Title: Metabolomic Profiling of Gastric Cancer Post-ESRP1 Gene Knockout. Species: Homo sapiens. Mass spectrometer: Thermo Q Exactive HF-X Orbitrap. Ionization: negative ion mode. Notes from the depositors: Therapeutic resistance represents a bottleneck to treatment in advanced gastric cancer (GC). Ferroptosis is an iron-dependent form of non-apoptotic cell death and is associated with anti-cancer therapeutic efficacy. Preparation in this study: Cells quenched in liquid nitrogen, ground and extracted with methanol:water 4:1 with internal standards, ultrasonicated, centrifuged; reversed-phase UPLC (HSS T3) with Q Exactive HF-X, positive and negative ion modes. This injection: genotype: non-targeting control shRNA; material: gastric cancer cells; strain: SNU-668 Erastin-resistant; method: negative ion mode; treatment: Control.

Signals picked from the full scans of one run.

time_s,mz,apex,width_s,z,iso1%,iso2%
454,198.8760,8.5e5,11,-,-,-
454,238.7921,4.7e5,9,-,-,-
454,233.9270,4.3e5,15,-,-,-
454,362.8446,3.2e5,3,-,-,-
455,175.8390,5.2e5,13,-,-,-
455,157.9445,4.9e5,10,-,-,-
455,207.9085,4.0e5,11,-,-,-
455,210.9493,3.1e6,13,-,-,-
455,146.8658,1.2e6,15,-,-,-
455,196.8789,7.6e5,15,-,-,-
455,240.7892,6.0e5,11,-,-,-
455,186.9143,4.1e5,5,-,-,-
455,254.8283,3.2e5,2,-,-,-
456,152.8711,5.6e5,10,-,-,-
456,200.8731,3.7e5,11,-,-,-
456,188.8472,3.5e5,17,-,-,-
456,132.8668,2.2e6,14,-,-,-
456,173.8419,8.2e5,8,-,-,-
456,197.8165,4.3e5,7,-,-,-
456,103.0390,2.7e5,4,-,-,-
457,154.8679,2.2e6,14,-,-,-
457,176.8358,1.5e6,12,-,-,-
457,156.8649,1.3e6,12,-,-,-
457,136.8620,6.9e5,11,-,-,-
457,197.7961,5.4e5,5,-,-,-
457,256.8353,5.1e5,10,-,-,-
457,182.9465,4.2e5,11,-,-,-
457,158.8619,3.7e5,5,-,-,-
457,246.8061,3.3e5,9,-,-,-
457,165.9350,2.9e5,8,-,-,-
457,340.8835,2.8e5,14,-,-,-
457,199.7545,5.4e5,11,-,-,-
458,197.8179,6.1e5,8,-,-,-
458,371.8769,3.1e5,4,-,-,-
458,197.8575,1.1e6,16,-,-,-
458,169.8332,1.1e6,12,-,-,-
458,158.9192,4.5e5,9,-,-,-
458,137.8909,3.5e5,8,-,-,-
458,192.9753,2.7e5,16,-,-,-
459,395.8973,5.4e5,10,-,-,-
459,394.9008,5.3e5,8,-,-,-
459,232.9106,3.8e5,10,-,-,-
459,380.9048,2.8e5,6,-,-,-
459,195.7995,5.0e5,9,-,-,-
459,480.8614,2.9e5,7,-,-,-
459,155.8746,2.7e5,7,-,-,-
459,280.9046,2.7e5,11,-,-,-
459,403.9287,5.5e5,8,-,-,-
459,379.9083,4.9e5,7,-,-,-
459,199.7935,3.6e5,9,-,-,-
459,212.8478,3.1e5,15,-,-,-
459,484.8563,2.9e5,4,-,-,-
459,162.8017,2.7e5,6,-,-,-
460,252.9256,3.2e5,8,-,-,-
460,181.9167,2.9e5,16,-,-,-
460,454.8637,2.7e5,7,-,-,-
460,210.8507,4.2e5,13,-,-,-
460,244.9638,4.0e5,12,-,-,-
460,148.9524,3.3e5,6,-,-,-
460,116.9198,3.0e5,10,-,-,-
460,169.1023,2.8e5,3,-,-,-
461,171.8306,5.4e5,12,-,-,-
461,235.9356,3.6e5,3,-,-,-
461,132.9224,3.4e5,9,-,-,-
461,242.8792,2.9e5,5,-,-,-
462,130.0863,1.7e6,26,-,-,-
462,195.8215,3.4e5,6,-,-,-
462,199.8152,3.2e5,11,-,-,-
464,239.7601,4.1e5,15,-,-,-
465,150.9530,3.0e5,4,-,-,-
465,163.8965,1.2e6,18,-,-,-
465,195.8000,4.9e5,8,-,-,-
465,387.9397,4.0e5,8,-,-,-
465,168.8492,3.9e5,16,-,-,-
466,102.9557,2.3e6,21,-,-,-
467,195.8001,4.6e5,9,-,-,-
468,96.9590,3.1e6,9,-,-,-
468,197.7534,8.1e5,14,-,-,-
468,197.8181,5.1e5,4,-,-,-
469,110.9249,3.7e6,6,-,-,-
469,102.9557,2.1e6,10,-,-,-
470,112.9845,3.0e6,8,-,-,-
470,330.9171,3.3e5,8,-,-,-
472,197.7582,7.5e5,5,-,-,-
472,199.7545,3.4e5,6,-,-,-
472,90.9871,7.5e5,4,-,-,-
472,159.9812,3.9e5,19,-,-,-
474,165.8936,4.0e5,19,-,-,-
474,199.8152,2.8e5,3,-,-,-
475,130.0863,1.6e6,2,-,-,-
476,195.8017,2.7e5,3,-,-,-
